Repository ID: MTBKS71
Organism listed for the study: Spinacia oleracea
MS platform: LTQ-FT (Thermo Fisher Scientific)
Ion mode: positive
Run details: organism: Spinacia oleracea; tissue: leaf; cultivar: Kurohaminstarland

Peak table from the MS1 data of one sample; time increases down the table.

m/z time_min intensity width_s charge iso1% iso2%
764.533 45.00 1.6e4 51 1 46 -
614.245 45.00 1.4e4 6 - - -
552.822 45.00 1.2e4 22 - - -
394.876 45.00 1.0e4 8 - - -
502.565 45.00 1.0e4 6 - - -
460.684 45.00 1.0e4 19 - - -
425.252 45.00 8.7e3 15 - - -
394.861 45.06 1.0e4 17 - - -
425.232 45.06 8.9e3 6 - - -
638.441 45.12 1.8e4 24 - - -
614.263 45.15 1.4e4 13 - - -
691.042 45.15 1.3e4 15 - - -
425.263 45.15 8.3e3 11 - - -
394.888 45.15 8.1e3 15 - - -
691.036 45.21 1.6e4 15 - - -
614.256 45.21 1.5e4 22 - - -
552.832 45.21 1.3e4 11 - - -
394.883 45.21 1.1e4 16 - - -
502.578 45.21 1.0e4 11 - - -
425.258 45.21 1.0e4 18 - - -
460.695 45.21 9.7e3 20 - - -
1105.639 45.21 9.0e3 13 - - -
737.497 45.24 1.9e4 59 1 27 -
394.877 45.27 8.2e3 20 - - -
502.568 45.27 8.0e3 24 - - -
236.184 45.37 1.9e4 8 - - -
541.617 45.37 1.0e4 49 - - -
921.332 45.43 8.0e3 10 - - -
614.217 45.46 1.5e4 14 - - -
308.001 45.50 2.1e4 52 - - -
691.031 45.56 9.0e3 16 - - -
690.984 45.60 1.4e4 10 - - -
552.792 45.60 1.2e4 14 - - -
236.184 45.63 2.0e4 14 - - -
853.811 45.63 8.8e3 44 - - -
506.325 45.66 1.4e4 14 1 34 -
552.825 45.66 8.5e3 14 - - -
309.998 45.73 2.0e4 27 - - -
614.224 45.73 2.0e4 27 - - -
921.321 45.73 1.0e4 44 - - -
368.536 45.73 9.0e3 15 - - -
236.184 45.76 2.3e4 25 - - -
308.001 45.76 2.0e4 10 - - -
690.997 45.76 1.9e4 15 - - -
552.801 45.76 1.8e4 15 - - -
789.704 45.76 1.4e4 17 - - -
1280.215 45.76 1.4e4 68 - - -
425.235 45.76 1.3e4 13 - - -
1286.704 45.76 1.3e4 78 - - -
1105.576 45.76 1.2e4 37 - - -
394.859 45.76 1.2e4 21 - - -
1381.956 45.76 1.1e4 27 - - -
460.670 45.76 1.1e4 10 - - -
502.548 45.76 1.1e4 17 - - -
1279.713 45.79 2.0e4 74 1 32 -
614.233 45.82 1.7e4 10 - - -
853.478 45.82 1.7e4 59 - - -
552.816 45.82 1.4e4 17 - - -
368.544 45.82 9.2e3 17 - - -
954.575 45.82 8.4e3 70 - - -
350.117 45.85 1.7e4 36 - - -
462.395 45.85 1.2e4 52 1 28 -
784.479 45.85 1.1e4 21 1 34 -
204.498 45.89 1.1e4 23 3 33 -
496.341 45.89 1.1e4 23 1 32 -
311.995 45.89 8.7e3 19 - - -
757.527 45.92 1.8e4 58 1 49 25
691.018 45.92 1.5e4 11 - - -
614.241 45.92 1.4e4 11 - - -
1134.750 45.92 1.3e4 265 1 25 -
1007.646 45.92 1.1e4 68 - - -
614.471 45.92 1.1e4 46 - - -
1278.710 45.95 1.8e4 78 2 123 -
552.807 45.95 1.4e4 21 - - -
502.553 45.95 1.2e4 17 - - -
394.864 45.95 1.2e4 17 - - -
1287.707 45.95 1.0e4 70 - - -
425.238 45.95 1.0e4 23 - - -
1021.661 45.95 9.9e3 40 1 72 -
1261.699 45.95 9.7e3 48 1 78 -
460.673 45.95 9.4e3 21 - - -
387.767 45.95 9.1e3 50 2 41 -
368.539 45.95 8.2e3 29 - - -
691.004 45.98 1.9e4 9 - - -
852.809 45.98 1.6e4 50 3 152 -
335.259 45.98 9.8e3 28 - - -
956.625 46.04 2.4e4 73 - - -
775.510 46.04 1.5e4 55 - - -
595.474 46.04 1.4e4 55 - - -
425.252 46.04 1.2e4 21 - - -
502.569 46.04 1.2e4 11 - - -
394.877 46.04 1.2e4 32 - - -
460.688 46.04 1.1e4 29 - - -
368.552 46.04 8.1e3 38 - - -
654.511 46.07 2.6e4 62 1 47 -
306.741 46.07 1.4e4 48 2 33 -
204.498 46.07 1.3e4 25 - - -
814.635 46.07 1.2e4 82 - - -
502.542 46.07 1.1e4 9 - - -
460.665 46.07 9.2e3 17 - - -
